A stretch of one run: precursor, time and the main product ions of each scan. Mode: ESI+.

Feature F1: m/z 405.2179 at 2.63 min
M/Z	327.1835	373.1912	374.1954	403.2022	405.2178
rel. int.	11	100	22	6	43

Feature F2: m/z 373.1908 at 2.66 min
M/Z	105.0436	133.0783	135.0590	143.0645	145.0787	159.0607	175.0923	177.0737	231.1206	343.1782	355.1777	356.2523	371.1750	373.1909
rel. int.	2	2	2	2	2	2	2	2	2	1	3	5	21	100

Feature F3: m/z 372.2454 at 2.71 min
M/Z	58.0345	145.0438	157.0810	159.0586	159.0953	161.0758	175.0576	177.0701	187.0545	355.1809	356.2488	357.1962	370.1602	372.2456
rel. int.	24	22	27	21	37	25	24	26	22	53	100	38	29	56

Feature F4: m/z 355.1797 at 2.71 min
M/Z	93.0422	105.0440	107.0596	119.0607	131.0623	132.0668	133.0790	147.0977	155.0659	159.0974	187.1271	195.1010	215.1645	355.1798
rel. int.	8	9	9	17	8	6	16	8	9	13	6	6	6	100

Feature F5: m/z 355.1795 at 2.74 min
M/Z	91.0254	107.0600	119.0602	123.0558	131.0602	133.0781	135.0603	145.0799	147.0940	171.0961	177.1073	189.1096	353.1661	355.1791
rel. int.	9	6	6	6	6	8	6	9	6	6	6	6	6	100

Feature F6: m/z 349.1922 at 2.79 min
M/Z	105.0436	107.0595	119.0613	131.0617	133.0779	143.0626	145.0794	147.0591	157.0800	159.0967	161.0748	163.0542	171.0969	183.0984
rel. int.	95	60	82	74	69	57	100	58	98	52	55	49	50	52

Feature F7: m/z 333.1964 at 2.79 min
M/Z	105.0438	107.0597	119.0608	131.0626	133.0776	143.0632	145.0799	147.0581	149.0746	157.0799	159.0968	161.0756	175.0932	187.0940
rel. int.	100	68	85	69	60	54	74	56	56	77	62	54	59	53

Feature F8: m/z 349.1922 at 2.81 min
M/Z	105.0438	107.0592	119.0609	131.0616	133.0778	143.0632	145.0788	147.0583	149.0744	157.0806	159.0964	161.0760	163.0548	171.0965
rel. int.	78	65	99	88	74	100	89	67	70	88	78	80	65	66

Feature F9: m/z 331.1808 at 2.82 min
M/Z	119.0610	121.0769	131.0627	133.0776	135.0575	143.0639	147.0577	147.0947	149.0743	157.0814	159.0595	161.0759	171.0964	175.0923
rel. int.	91	63	100	86	62	87	62	61	66	85	63	93	81	63

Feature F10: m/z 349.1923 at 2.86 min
M/Z	105.0435	107.0593	119.0605	131.0621	133.0779	143.0632	145.0788	147.0585	149.0750	157.0804	159.0966	161.0755	171.0976	173.0766
rel. int.	100	74	100	96	67	74	99	75	79	92	77	66	75	61

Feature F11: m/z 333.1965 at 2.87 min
M/Z	105.0434	107.0592	119.0606	121.0767	131.0620	133.0783	135.0573	145.0793	149.0748	157.0795	159.0960	161.0752	175.0924	177.0711
rel. int.	78	68	100	57	85	72	65	100	81	80	90	86	77	60

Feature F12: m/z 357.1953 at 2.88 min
M/Z	105.0419	119.0615	133.0776	145.0798	147.0932	161.0751	169.0820	177.0690	183.0998	197.1159	203.0940	343.1782	355.1794	357.1954
rel. int.	7	10	7	6	7	6	5	10	7	5	5	5	31	100

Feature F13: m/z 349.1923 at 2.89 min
M/Z	105.0437	119.0605	131.0614	133.0781	135.0572	143.0630	145.0787	149.0747	157.0801	159.0956	161.0757	169.0816	171.0970	197.1154
rel. int.	98	100	80	81	62	80	99	55	81	60	75	69	66	69

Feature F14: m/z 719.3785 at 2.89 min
M/Z	243.1213	339.1466	340.1556	354.1725	355.1792	369.1591	371.1753	372.1789	373.1905	375.2068	387.1705	389.1847
rel. int.	6	5	8	6	7	14	100	23	27	5	8	10

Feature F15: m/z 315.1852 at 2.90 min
M/Z	105.0431	107.0594	119.0610	131.0621	133.0782	135.0584	143.0627	145.0792	157.0809	159.0969	169.0807	171.0968	175.0921	183.0987
rel. int.	96	72	78	100	84	58	64	93	85	99	63	92	67	59

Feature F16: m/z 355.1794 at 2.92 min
M/Z	105.0433	107.0579	119.0610	131.0620	133.0777	135.0935	145.0796	159.0957	163.0562	173.0753	173.1125	175.0941	353.1627	355.1800
rel. int.	5	5	8	9	11	5	12	7	5	6	6	5	8	100

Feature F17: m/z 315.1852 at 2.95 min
M/Z	105.0436	107.0601	119.0598	131.0622	133.0785	135.0565	143.0634	145.0786	147.0593	147.0954	149.0742	157.0809	159.0966	175.0926
rel. int.	86	76	71	100	79	56	54	63	75	55	64	56	77	56

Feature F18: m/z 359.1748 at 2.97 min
M/Z	105.0440	107.0598	119.0613	131.0634	133.0771	135.0566	145.0788	147.0956	157.0795	159.0974	175.0906	343.1774	357.1949	359.1747
rel. int.	3	4	3	3	5	4	3	3	4	3	3	8	30	100

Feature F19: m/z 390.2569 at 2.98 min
M/Z	91.0254	107.0596	145.0784	163.0562	165.0831	191.0495	215.0529	233.0973	234.1027	247.1161	343.1806	371.1776	387.2056	388.2100
rel. int.	42	57	44	46	35	37	40	73	63	45	63	44	41	100

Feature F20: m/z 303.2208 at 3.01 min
M/Z	93.0422	105.0439	107.0597	119.0611	121.0772	131.0622	133.0775	135.0937	145.0791	147.0949	149.0747	157.0807	159.0960	175.0923
rel. int.	86	100	91	92	87	69	89	62	85	86	69	72	92	67

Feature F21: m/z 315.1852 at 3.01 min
M/Z	107.0594	119.0607	131.0619	133.0775	135.0579	143.0629	145.0791	147.0585	157.0806	159.0969	161.0755	169.0808	171.0986	175.0931
rel. int.	76	100	90	87	80	74	95	71	93	76	83	66	78	80

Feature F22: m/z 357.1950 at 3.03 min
M/Z	91.0251	93.0433	119.0616	133.0777	143.0638	145.0785	147.0936	159.0955	163.0922	171.0985	183.1009	197.1151	355.1795	357.1952
rel. int.	5	6	6	9	5	6	4	5	4	4	5	7	58	100

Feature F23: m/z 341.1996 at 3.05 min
M/Z	91.0267	93.0425	95.0215	95.0564	119.0613	121.0781	133.0802	145.0787	149.0732	159.0952	171.0991	188.0795	339.1881	341.1998
rel. int.	4	4	3	3	5	4	3	4	3	3	3	3	3	100

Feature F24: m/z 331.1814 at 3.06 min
M/Z	105.0434	107.0596	119.0611	131.0618	133.0777	143.0629	145.0791	147.0581	147.0952	157.0803	159.0592	159.0956	169.0807	183.0975
rel. int.	79	66	100	94	98	77	67	70	64	88	65	77	85	70

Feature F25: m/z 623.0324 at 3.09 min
M/Z	331.9441	351.9513	393.9642	413.9714	415.9671	455.9828	457.9771	475.9910	477.9856	478.9829	540.0038	541.0054	558.0150	623.0322
rel. int.	8	7	16	10	9	15	5	17	30	3	75	10	25	100

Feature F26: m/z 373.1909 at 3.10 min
M/Z	355.1797	356.1832	371.1750	373.1907
rel. int.	32	6	17	100

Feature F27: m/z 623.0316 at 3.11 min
M/Z	289.9322	331.9445	351.9517	393.9639	413.9705	415.9677	455.9823	457.9784	475.9891	477.9855	540.0046	541.0068	558.0151	623.0314
rel. int.	5	9	6	18	11	10	16	6	18	30	84	10	28	100

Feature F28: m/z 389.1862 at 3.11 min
M/Z	105.0439	157.0813	161.0753	163.0544	229.0673	233.0991	315.1414	343.1783	355.1435	371.1734	387.1709	387.2058	387.3028	389.1862
rel. int.	7	8	7	10	10	8	6	8	7	7	38	28	7	100

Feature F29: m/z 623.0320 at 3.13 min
M/Z	289.9323	331.9444	351.9527	393.9651	413.9711	415.9678	455.9822	457.9808	475.9901	477.9858	540.0038	541.0071	558.0146	623.0322
rel. int.	6	9	6	16	10	10	13	6	18	31	77	9	25	100

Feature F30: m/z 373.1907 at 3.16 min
M/Z	131.0617	135.0576	157.0805	161.0752	175.0919	187.0544	201.0717	243.1227	339.1486	355.1797	356.1830	357.1910	371.1757	373.1909
rel. int.	2	2	2	3	2	2	2	3	2	30	5	2	18	100

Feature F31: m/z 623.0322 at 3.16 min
M/Z	289.9323	331.9452	351.9509	393.9641	413.9709	415.9670	455.9832	457.9805	475.9897	477.9852	540.0037	541.0073	558.0157	623.0320
rel. int.	4	9	7	15	9	10	17	4	16	27	78	9	24	100

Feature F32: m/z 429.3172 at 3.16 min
M/Z	114.0782	162.0719	216.1222	328.2186	352.2555	367.2669	368.2701	369.2826	370.2665	371.1749	371.2701	412.2897	413.2919	429.3164
rel. int.	4	3	5	5	3	23	6	5	70	6	20	17	4	100

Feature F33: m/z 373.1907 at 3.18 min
M/Z	119.0620	123.0570	147.0591	159.0961	161.0757	163.0562	217.1045	301.1634	343.1763	353.1638	355.1797	356.1825	371.1747	373.1909
rel. int.	1	1	1	1	1	1	1	1	2	1	23	4	19	100

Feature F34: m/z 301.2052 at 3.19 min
M/Z	93.0421	105.0438	107.0592	119.0613	131.0621	133.0779	143.0625	145.0794	147.0951	149.0743	157.0805	159.0961	171.0966	175.0923
rel. int.	59	81	91	93	78	71	56	95	84	78	74	85	50	100

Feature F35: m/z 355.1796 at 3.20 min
M/Z	93.0411	105.0430	107.0597	109.0384	121.0758	133.0771	145.0806	149.0755	159.0583	159.0975	161.0768	209.1156	353.1634	355.1789
rel. int.	3	3	6	3	5	4	3	3	3	4	4	3	5	100

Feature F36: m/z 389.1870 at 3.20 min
M/Z	119.0644	133.0780	135.0594	163.0540	173.0368	233.1019	247.1165	343.1782	357.1928	371.1740	373.1917	387.1722	387.2046	389.1866
rel. int.	5	5	5	9	6	7	5	9	5	11	8	15	26	100

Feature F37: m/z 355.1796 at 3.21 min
M/Z	91.0283	93.0419	105.0439	119.0598	121.0772	133.0757	143.0636	145.0776	147.0950	157.0802	159.0966	199.1313	353.1710	355.1791
rel. int.	3	2	3	3	2	2	3	4	2	3	2	2	3	100

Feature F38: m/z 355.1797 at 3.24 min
M/Z	93.0418	105.0444	107.0603	119.0605	143.0618	147.0939	157.0791	159.0938	161.0755	163.0536	171.0977	175.0894	353.1624	355.1788
rel. int.	5	8	5	7	5	4	6	5	6	4	4	4	4	100

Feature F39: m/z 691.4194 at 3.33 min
M/Z	355.1797	357.1954	358.1987	359.2061
rel. int.	10	100	22	4

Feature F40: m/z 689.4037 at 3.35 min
M/Z	355.1797	356.1831	357.1953	358.1988
rel. int.	95	21	100	21

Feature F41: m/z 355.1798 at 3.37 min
M/Z	93.0416	105.0430	107.0598	119.0608	133.0775	145.0779	157.0810	159.0945	177.0710	327.1864	333.1284	339.1814	343.1495	355.1796
rel. int.	3	4	3	3	4	3	3	3	4	4	3	4	3	100

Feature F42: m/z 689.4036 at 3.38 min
M/Z	355.1796	356.1826	357.1952	358.1989
rel. int.	31	7	100	20

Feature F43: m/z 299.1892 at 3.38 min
M/Z	105.0439	107.0600	119.0608	131.0615	133.0778	143.0639	145.0789	157.0804	159.0950	161.0748	171.0971	183.0978	223.1313	299.1901
rel. int.	68	65	88	77	73	71	100	85	66	74	76	82	74	66

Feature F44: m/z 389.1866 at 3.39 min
M/Z	107.0612	135.0565	145.0799	149.0742	163.0552	171.0967	175.0917	329.1624	343.1427	357.1587	358.1614	371.1710	387.2056	389.1856
rel. int.	9	7	8	6	7	6	7	7	11	100	15	8	49	97

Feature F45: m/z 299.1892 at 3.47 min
M/Z	105.0432	119.0610	133.0784	143.0632	145.0792	157.0810	159.0955	161.0760	169.0814	171.0977	183.0972	185.1139	197.1152	299.1895
rel. int.	76	79	67	70	81	96	100	56	61	68	69	56	72	95

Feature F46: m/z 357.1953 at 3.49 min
M/Z	105.0432	119.0609	157.0801	355.1801	357.1947
rel. int.	4	4	4	94	100

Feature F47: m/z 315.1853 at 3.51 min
M/Z	105.0435	107.0595	131.0624	133.0779	135.0576	143.0633	145.0794	157.0798	163.0551	169.0814	171.0972	175.0559	177.0719	211.1318
rel. int.	25	23	24	23	26	23	27	30	100	25	39	24	48	31

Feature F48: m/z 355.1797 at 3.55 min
M/Z	95.0587	105.0426	119.0618	121.0768	131.0617	133.0773	135.0584	145.0789	157.0804	159.0958	161.0755	175.0921	339.1893	355.1795
rel. int.	2	2	2	2	3	3	3	2	2	2	1	2	2	100

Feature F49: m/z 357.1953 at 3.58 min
M/Z	107.0597	131.0617	133.0781	135.0564	145.0787	159.0603	173.0762	175.0538	177.0706	273.1343	339.1830	340.1940	355.1795	357.1949
rel. int.	2	2	2	2	3	2	2	2	2	2	3	2	33	100

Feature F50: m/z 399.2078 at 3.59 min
M/Z	105.0425	119.0589	131.0615	133.0786	145.0784	161.0764	171.0961	339.1484	339.1842	341.1692	341.1986	355.1795	397.1894	399.2073
rel. int.	13	16	13	16	16	12	11	10	69	12	12	24	11	100

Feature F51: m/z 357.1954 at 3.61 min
M/Z	105.0435	107.0581	145.0793	149.0733	171.0983	173.0747	173.1149	175.0539	273.1322	329.1623	339.1834	340.1906	355.1795	357.1947
rel. int.	2	3	2	2	2	4	3	3	4	5	4	3	46	100

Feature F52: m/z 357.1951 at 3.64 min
M/Z	105.0427	107.0592	119.0614	131.0638	133.0783	143.0630	145.0791	157.0818	159.0959	285.1338	325.1715	339.1807	355.1785	357.1952
rel. int.	3	3	3	4	3	2	3	3	4	2	4	3	46	100

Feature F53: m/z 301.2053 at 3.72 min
M/Z	105.0435	107.0595	119.0607	121.0768	131.0622	133.0781	145.0795	147.0955	149.0746	157.0806	159.0959	171.0977	173.1129	175.0928
rel. int.	31	22	35	18	33	29	36	31	19	36	31	17	36	100

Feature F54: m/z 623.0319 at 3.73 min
M/Z	289.9324	331.9443	351.9511	393.9644	413.9718	415.9660	455.9841	457.9802	475.9900	477.9862	540.0045	541.0054	558.0154	623.0317
rel. int.	4	9	7	16	11	10	16	5	18	31	84	7	24	100

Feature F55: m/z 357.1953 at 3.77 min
M/Z	105.0436	119.0609	145.0803	157.0805	159.0958	161.0766	163.0551	171.0968	175.0937	177.0706	285.1726	314.2000	355.1793	357.1953
rel. int.	2	1	2	2	2	2	2	2	1	2	2	2	36	100

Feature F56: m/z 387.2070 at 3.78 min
M/Z	124.9968	285.1707	286.1738	387.2075
rel. int.	28	100	15	86

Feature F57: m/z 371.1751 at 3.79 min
M/Z	188.0257	311.1513	325.1313	326.1346	339.1478
rel. int.	9	8	100	15	23

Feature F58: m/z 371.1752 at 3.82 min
M/Z	188.0259	311.1514	325.1312	326.1347	339.1479	340.1515	371.1763
rel. int.	10	8	100	16	25	4	4

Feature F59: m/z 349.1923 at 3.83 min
M/Z	105.0435	119.0610	127.0511	131.0620	133.0775	135.0576	145.0794	147.0583	157.0799	159.0964	161.0754	163.0557	177.0717	189.0731
rel. int.	66	84	55	75	100	58	76	54	77	53	86	65	72	98

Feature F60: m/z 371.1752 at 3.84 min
M/Z	188.0257	311.1512	325.1313	326.1353	339.1475	340.1501	353.1638	371.1747
rel. int.	10	8	100	16	25	4	9	10

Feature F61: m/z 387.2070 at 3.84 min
M/Z	124.9969	285.1711	286.1740	385.1880	387.2071
rel. int.	29	94	15	4	100

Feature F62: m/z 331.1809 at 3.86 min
M/Z	105.0433	119.0606	131.0616	133.0779	135.0570	143.0634	145.0789	157.0803	159.0961	173.0762	177.0723	209.1158	227.1279	255.1256
rel. int.	71	59	52	81	55	56	68	87	54	55	100	63	83	57

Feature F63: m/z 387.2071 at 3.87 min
M/Z	124.9967	285.1700	286.1743	327.1827	385.1911	387.2070
rel. int.	32	83	13	3	4	100

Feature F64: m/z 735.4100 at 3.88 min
M/Z	285.1707	311.1519	325.1314	326.1349	353.1646	354.1690	371.1751	372.1788	385.1910	387.1523	387.2075	388.2110	389.1866	389.2147
rel. int.	10	8	39	8	20	6	75	18	10	15	100	25	14	7

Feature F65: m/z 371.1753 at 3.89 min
M/Z	188.0262	311.1516	325.1315	326.1349	339.1480	353.1642
rel. int.	9	10	100	14	18	7

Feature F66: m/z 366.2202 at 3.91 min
M/Z	105.0438	107.0597	119.0610	121.0773	131.0616	133.0785	135.0580	145.0788	157.0807	163.0550	171.0965	177.0719	189.0723	209.1159
rel. int.	22	26	23	24	25	25	30	26	21	100	26	67	22	22

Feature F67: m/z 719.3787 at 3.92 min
M/Z	188.0261	311.1514	325.1314	326.1351	339.1476	353.1639	354.1688	371.1753	372.1787	373.1882
rel. int.	5	11	57	11	6	24	7	100	23	11

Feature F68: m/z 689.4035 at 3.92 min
M/Z	311.1502	325.1314	326.1343	339.1828	341.2000	342.2037	343.2139	353.1636	354.1689	355.1794	357.1954	371.1753	372.1783	373.1896
rel. int.	10	57	11	14	100	22	13	21	8	14	17	96	20	17

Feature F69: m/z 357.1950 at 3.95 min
M/Z	105.0437	131.0616	145.0791	149.0737	161.0755	255.1236	355.1794	357.1941
rel. int.	5	5	5	4	4	4	100	71

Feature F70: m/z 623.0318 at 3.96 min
M/Z	289.9315	331.9449	351.9511	393.9638	413.9718	415.9663	455.9829	457.9791	475.9892	477.9853	540.0037	541.0070	558.0152	623.0321
rel. int.	5	9	6	16	9	8	13	4	15	27	76	7	24	100

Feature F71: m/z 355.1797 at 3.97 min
M/Z	97.0367	107.0599	119.0606	121.0770	131.0633	133.0765	145.0796	147.0962	157.0805	187.0921	337.1676	339.1813	353.1628	355.1796
rel. int.	2	3	2	2	3	2	2	2	4	2	2	2	3	100

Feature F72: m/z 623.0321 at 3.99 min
M/Z	289.9324	331.9449	351.9514	393.9640	413.9719	415.9661	455.9829	457.9777	475.9910	477.9855	540.0040	541.0057	558.0146	623.0316
rel. int.	5	9	7	17	9	10	15	4	16	29	78	8	26	100

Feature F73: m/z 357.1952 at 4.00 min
M/Z	105.0430	107.0585	119.0616	131.0627	133.0774	145.0791	147.0573	157.0804	183.0986	299.1892	339.1812	340.1931	355.1803	357.1951
rel. int.	2	2	2	2	2	2	1	2	2	2	2	1	20	100

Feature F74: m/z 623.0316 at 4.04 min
M/Z	289.9316	331.9449	351.9513	393.9638	413.9715	415.9663	455.9835	475.9898	477.9853	540.0052	541.0057	558.0150	623.0318
rel. int.	4	7	6	14	10	10	13	15	28	71	8	22	100

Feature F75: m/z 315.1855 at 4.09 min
M/Z	105.0437	107.0595	119.0607	131.0614	133.0775	143.0632	145.0793	149.0745	157.0799	159.0959	169.0816	171.0977	175.0923	197.1138
rel. int.	72	59	99	80	87	66	100	59	87	68	58	65	60	75

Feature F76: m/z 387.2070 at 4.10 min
M/Z	124.9969	285.1707	286.1736	355.1782	387.2068
rel. int.	16	47	6	2	100

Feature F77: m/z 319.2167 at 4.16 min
M/Z	105.0439	107.0595	119.0612	121.0773	131.0625	133.0781	135.0576	145.0795	147.0952	149.0742	157.0809	159.0964	161.0755	171.0970
rel. int.	74	71	100	66	66	76	52	86	60	54	70	87	52	56

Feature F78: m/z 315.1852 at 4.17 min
M/Z	105.0436	107.0591	119.0610	131.0623	133.0781	143.0631	145.0787	147.0946	149.0749	157.0806	159.0963	161.0757	169.0818	171.0970
rel. int.	100	74	65	67	78	64	99	63	67	83	61	62	62	79

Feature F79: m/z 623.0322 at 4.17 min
M/Z	289.9315	331.9457	351.9519	393.9644	413.9713	415.9677	455.9831	457.9804	475.9909	477.9859	540.0044	541.0075	558.0159	623.0322
rel. int.	4	8	5	17	10	11	14	5	17	29	79	9	27	100

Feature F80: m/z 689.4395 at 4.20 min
M/Z	341.1999	342.2032	343.2114	371.2121	372.2154	373.1920
rel. int.	100	22	8	53	12	5

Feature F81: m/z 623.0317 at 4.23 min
M/Z	289.9314	331.9443	351.9514	393.9642	413.9701	415.9671	455.9836	457.9834	475.9899	477.9849	540.0040	541.0069	558.0149	623.0319
rel. int.	5	9	8	17	10	10	15	5	16	30	79	10	29	100

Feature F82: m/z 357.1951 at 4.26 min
M/Z	143.0632	145.0394	145.0789	159.0576	159.0958	161.0764	229.1048	255.1214	267.1594	295.1552	310.1793	311.1825	355.1803	357.1949
rel. int.	8	15	9	12	8	7	23	8	7	22	100	17	36	71

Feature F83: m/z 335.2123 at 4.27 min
M/Z	105.0433	107.0595	119.0612	121.0763	131.0622	133.0777	145.0784	147.0946	149.0739	157.0802	159.0957	175.0923	175.1288	283.1929
rel. int.	100	74	100	62	73	87	97	70	71	80	92	61	79	96

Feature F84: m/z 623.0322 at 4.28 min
M/Z	289.9306	331.9443	351.9512	393.9639	413.9704	415.9677	455.9828	457.9778	475.9890	477.9864	540.0035	541.0059	558.0161	623.0319
rel. int.	4	8	6	14	11	10	15	5	17	29	79	9	25	100

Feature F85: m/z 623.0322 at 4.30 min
M/Z	289.9323	331.9453	351.9520	393.9632	413.9721	415.9658	455.9823	457.9778	475.9902	477.9857	540.0042	541.0064	558.0155	623.0315
rel. int.	5	9	6	18	12	11	16	4	18	31	79	10	29	100

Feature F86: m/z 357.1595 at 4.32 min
M/Z	107.0584	159.0956	355.1791	357.1587
rel. int.	4	4	100	52

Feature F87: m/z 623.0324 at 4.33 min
M/Z	289.9324	331.9450	351.9526	393.9643	413.9721	415.9660	455.9841	457.9780	475.9905	477.9858	540.0039	541.0059	558.0149	623.0317
rel. int.	4	8	5	15	9	9	14	4	18	28	77	8	25	100

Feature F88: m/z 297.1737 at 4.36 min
M/Z	105.0437	107.0594	119.0611	131.0627	143.0638	145.0797	147.0579	157.0799	159.0967	169.0813	173.1124	175.0929	197.1152	239.1297
rel. int.	100	72	84	99	85	89	56	90	66	71	62	65	55	97

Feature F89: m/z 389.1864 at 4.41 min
M/Z	119.0632	131.0612	133.0769	157.0784	161.0785	185.1150	219.0485	313.1643	341.1659	357.1954	359.1796	386.2274	387.2078	389.1861
rel. int.	6	6	10	6	7	6	5	5	10	10	10	6	47	100

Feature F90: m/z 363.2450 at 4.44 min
M/Z	95.0222	105.0439	107.0596	109.0386	119.0609	133.0778	135.0938	143.0630	145.0792	147.0944	149.0746	157.0810	159.0963	163.0916
rel. int.	79	93	85	74	77	75	65	64	100	65	79	78	100	75

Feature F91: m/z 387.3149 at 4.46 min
M/Z	70.0339	113.0453	115.0615	116.0458	133.0754	141.0435	158.0601	333.2833	351.2911	352.2766	369.3031	370.2873	385.1894	385.2244
rel. int.	21	6	100	37	8	6	7	6	7	8	5	9	10	7

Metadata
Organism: Sarcophyton glaucum
Mass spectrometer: maXis
Method: C18 reverse phase, ESI positive, maXis
Extract: dichloromethane-methanol (1:1)
Setting: marine, 5-30 m depth
Material: soft coral, dried
Study: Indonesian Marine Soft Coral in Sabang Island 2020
